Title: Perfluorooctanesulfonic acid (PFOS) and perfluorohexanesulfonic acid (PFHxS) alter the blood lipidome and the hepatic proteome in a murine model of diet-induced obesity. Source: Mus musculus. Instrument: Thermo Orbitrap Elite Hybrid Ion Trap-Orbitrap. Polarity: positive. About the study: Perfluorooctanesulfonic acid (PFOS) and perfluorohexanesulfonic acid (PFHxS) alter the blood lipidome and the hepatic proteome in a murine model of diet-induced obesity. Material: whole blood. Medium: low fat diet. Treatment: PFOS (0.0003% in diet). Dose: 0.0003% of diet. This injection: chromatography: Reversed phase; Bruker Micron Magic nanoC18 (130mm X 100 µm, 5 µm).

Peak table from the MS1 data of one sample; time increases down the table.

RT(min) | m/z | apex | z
6.22 | 647.680 | 1.2e3 | -
6.22 | 636.690 | 1.1e3 | -
6.22 | 900.581 | 1.1e3 | -
6.24 | 419.316 | 1.6e3 | -
6.24 | 577.680 | 1.3e3 | -
6.33 | 846.578 | 1.3e3 | -
6.33 | 658.672 | 1.1e3 | -
6.35 | 430.888 | 1.2e4 | 1
6.35 | 428.891 | 5.4e3 | -
6.35 | 434.882 | 4.0e3 | -
6.35 | 454.867 | 2.3e3 | -
6.35 | 452.870 | 2.0e3 | -
6.35 | 394.301 | 1.5e3 | -
6.35 | 450.873 | 1.2e3 | -
6.40 | 808.631 | 1.7e3 | -
6.42 | 568.732 | 3.0e3 | -
6.42 | 584.697 | 2.9e3 | -
6.42 | 688.681 | 2.3e3 | -
6.42 | 824.596 | 1.3e3 | -
6.45 | 726.628 | 2.8e3 | -
6.45 | 579.723 | 1.2e3 | -
6.64 | 874.576 | 1.8e3 | -
6.64 | 868.560 | 1.6e3 | -
6.73 | 430.888 | 1.1e4 | -
6.75 | 432.885 | 8.1e3 | 1
6.75 | 428.891 | 5.2e3 | 1
6.81 | 675.692 | 1.7e3 | -
6.86 | 732.645 | 1.9e3 | -
6.96 | 426.801 | 1.7e3 | -
6.96 | 578.741 | 1.5e3 | -
7.05 | 584.758 | 1.5e3 | -
7.05 | 445.775 | 1.3e3 | -
7.05 | 811.606 | 1.1e3 | -
7.12 | 448.783 | 2.5e3 | -
7.17 | 447.123 | 5.3e3 | -
7.17 | 1040.267 | 2.2e3 | -
7.17 | 1185.307 | 1.8e3 | -
7.17 | 1222.345 | 1.7e3 | 1
7.17 | 1147.327 | 1.4e3 | -
7.17 | 1220.345 | 1.4e3 | -
7.17 | 1188.307 | 1.4e3 | -
7.17 | 852.249 | 1.4e3 | -
7.19 | 395.080 | 1.5e3 | -
7.22 | 1072.307 | 4.3e3 | 1
7.22 | 1112.289 | 1.6e3 | -
7.22 | 1260.328 | 1.3e3 | -
7.29 | 669.675 | 1.4e3 | -
7.34 | 442.766 | 1.3e3 | -
7.36 | 430.888 | 2.1e4 | 1
7.36 | 428.891 | 9.9e3 | 1
7.36 | 434.882 | 6.6e3 | -
7.36 | 452.870 | 3.4e3 | -
7.36 | 454.867 | 3.2e3 | -
7.36 | 450.873 | 2.3e3 | -
7.36 | 436.879 | 1.5e3 | -
7.36 | 456.864 | 1.2e3 | -
7.43 | 590.714 | 3.5e3 | -
7.43 | 720.732 | 1.1e3 | -
7.47 | 533.761 | 1.6e3 | -
7.52 | 669.735 | 1.2e3 | -
7.56 | 1038.270 | 4.0e3 | -
7.56 | 1037.270 | 3.5e3 | -
7.56 | 1074.306 | 3.3e3 | -
7.56 | 1073.307 | 3.1e3 | -
7.58 | 1040.268 | 2.0e3 | -
7.58 | 1186.308 | 1.7e3 | -
8.02 | 1111.289 | 1.6e3 | -
8.02 | 1221.346 | 1.5e3 | -
8.02 | 963.252 | 1.4e3 | -
8.02 | 1148.326 | 1.2e3 | -
8.14 | 1260.327 | 1.1e3 | -
8.27 | 1222.345 | 1.2e3 | -
8.30 | 817.212 | 1.3e3 | -
8.30 | 618.738 | 1.0e3 | -
8.51 | 394.301 | 1.8e3 | -
8.53 | 358.070 | 1.2e3 | -
8.62 | 1185.308 | 1.5e3 | -
8.62 | 965.251 | 1.3e3 | -
8.64 | 1037.270 | 3.4e3 | 1
8.64 | 851.252 | 1.2e3 | -
8.64 | 1112.290 | 1.1e3 | -
8.67 | 1073.307 | 3.0e3 | 1
8.67 | 1072.307 | 2.7e3 | -
8.67 | 1147.327 | 1.1e3 | 1
8.70 | 1187.306 | 1.5e3 | -
8.84 | 430.888 | 2.1e4 | 1
8.84 | 428.891 | 1.0e4 | -
8.84 | 434.882 | 6.6e3 | 1
8.84 | 452.870 | 5.7e3 | -
8.84 | 454.867 | 5.0e3 | -
8.84 | 450.873 | 2.7e3 | -
8.84 | 456.864 | 2.5e3 | -
9.30 | 432.885 | 7.3e3 | 1
9.30 | 428.891 | 4.5e3 | -
9.30 | 452.870 | 2.3e3 | -
9.30 | 442.827 | 1.1e3 | -
9.30 | 715.781 | 1.1e3 | -
9.38 | 657.762 | 1.3e3 | -
9.41 | 714.776 | 1.4e3 | -
9.41 | 799.754 | 1.2e3 | -
9.41 | 805.710 | 1.1e3 | -
9.50 | 787.841 | 1.5e3 | -
9.55 | 452.881 | 3.1e3 | -
9.60 | 572.784 | 1.2e3 | -
9.63 | 566.828 | 1.6e3 | -
9.65 | 708.820 | 2.4e3 | 1
9.65 | 572.845 | 2.2e3 | 1
9.65 | 521.848 | 1.9e3 | -
9.65 | 702.802 | 1.8e3 | -
9.65 | 436.870 | 1.6e3 | -
9.65 | 974.813 | 1.1e3 | -
9.65 | 929.772 | 1.1e3 | 1
9.65 | 974.752 | 1.1e3 | -
9.67 | 844.794 | 2.0e3 | 1
9.67 | 832.821 | 1.3e3 | -
9.67 | 527.804 | 1.2e3 | -
9.67 | 917.798 | 1.1e3 | -
9.70 | 430.888 | 2.0e4 | 1
9.70 | 428.891 | 1.1e4 | 1
9.70 | 434.882 | 6.5e3 | 1
9.70 | 452.870 | 5.6e3 | -
9.70 | 454.867 | 4.9e3 | -
9.70 | 657.822 | 2.1e3 | -
9.70 | 793.797 | 1.9e3 | -
9.70 | 787.780 | 1.8e3 | -
9.70 | 651.805 | 1.6e3 | -
9.70 | 578.801 | 1.4e3 | -
9.70 | 923.816 | 1.1e3 | -
9.70 | 742.800 | 1.0e3 | -
9.73 | 663.779 | 1.8e3 | 1
9.73 | 838.777 | 1.5e3 | 1
9.73 | 708.759 | 1.3e3 | 1
9.77 | 365.105 | 4.1e3 | -
9.86 | 450.873 | 1.8e3 | -
10.16 | 527.069 | 2.5e3 | -
10.28 | 374.102 | 1.2e3 | -
10.34 | 529.073 | 1.1e3 | -
10.41 | 1037.270 | 1.7e3 | -
10.43 | 418.033 | 1.6e3 | -
10.43 | 442.301 | 1.3e3 | -
10.46 | 430.888 | 2.3e4 | 1
10.46 | 428.891 | 1.2e4 | 1
10.46 | 434.882 | 7.2e3 | -
10.46 | 452.870 | 6.6e3 | 1
10.46 | 456.864 | 2.1e3 | -
10.46 | 419.316 | 1.8e3 | -
10.49 | 414.269 | 5.8e3 | 1
10.49 | 564.074 | 2.6e3 | -
10.49 | 357.049 | 2.5e3 | -
10.49 | 392.288 | 2.3e3 | -
10.56 | 601.087 | 2.2e3 | -
10.69 | 1072.307 | 2.7e3 | -
10.69 | 1037.270 | 2.6e3 | 1
10.69 | 1075.307 | 1.3e3 | -
10.74 | 393.297 | 1.2e4 | 1
10.74 | 371.315 | 4.0e3 | -
10.88 | 1072.307 | 3.2e3 | 1
10.88 | 1037.270 | 2.8e3 | 1
10.88 | 1186.307 | 1.5e3 | -
10.97 | 464.150 | 1.1e3 | -
11.06 | 670.174 | 1.7e3 | -
11.18 | 1075.306 | 1.3e3 | -
11.45 | 522.113 | 1.8e3 | -
11.50 | 815.214 | 2.4e3 | -
11.50 | 963.252 | 2.0e3 | -
11.50 | 889.232 | 1.4e3 | -
11.53 | 463.146 | 1.3e4 | -
11.53 | 395.062 | 1.3e3 | -
11.55 | 579.106 | 1.0e4 | 1
11.55 | 476.198 | 1.3e3 | -
11.65 | 483.076 | 1.4e3 | -
11.67 | 520.139 | 3.3e4 | -
11.67 | 432.885 | 1.5e4 | 1
11.67 | 428.891 | 9.2e3 | -
11.67 | 452.870 | 7.4e3 | 1
11.67 | 450.873 | 3.9e3 | -
11.67 | 456.864 | 2.9e3 | -
11.67 | 389.251 | 1.8e3 | -
11.67 | 507.101 | 1.6e3 | -
11.67 | 431.892 | 1.6e3 | -
11.74 | 449.114 | 3.9e3 | -
11.77 | 597.132 | 1.2e3 | -
11.77 | 464.150 | 1.1e3 | -
11.77 | 523.140 | 1.0e3 | -
11.81 | 555.173 | 1.2e3 | -
11.85 | 1222.345 | 1.1e3 | -
11.96 | 596.132 | 2.3e3 | -
11.99 | 521.135 | 2.0e4 | -
11.99 | 442.301 | 1.1e3 | -
12.02 | 469.329 | 1.8e3 | -
12.02 | 358.071 | 1.4e3 | -
12.10 | 450.873 | 2.4e3 | -
12.10 | 456.864 | 1.9e3 | -
12.10 | 436.879 | 1.7e3 | -
12.14 | 1038.271 | 1.6e3 | -
12.14 | 1073.308 | 1.4e3 | -
12.14 | 698.255 | 1.1e3 | -
12.16 | 690.159 | 1.0e3 | -
12.21 | 465.143 | 2.8e3 | -
12.26 | 372.319 | 1.1e3 | -
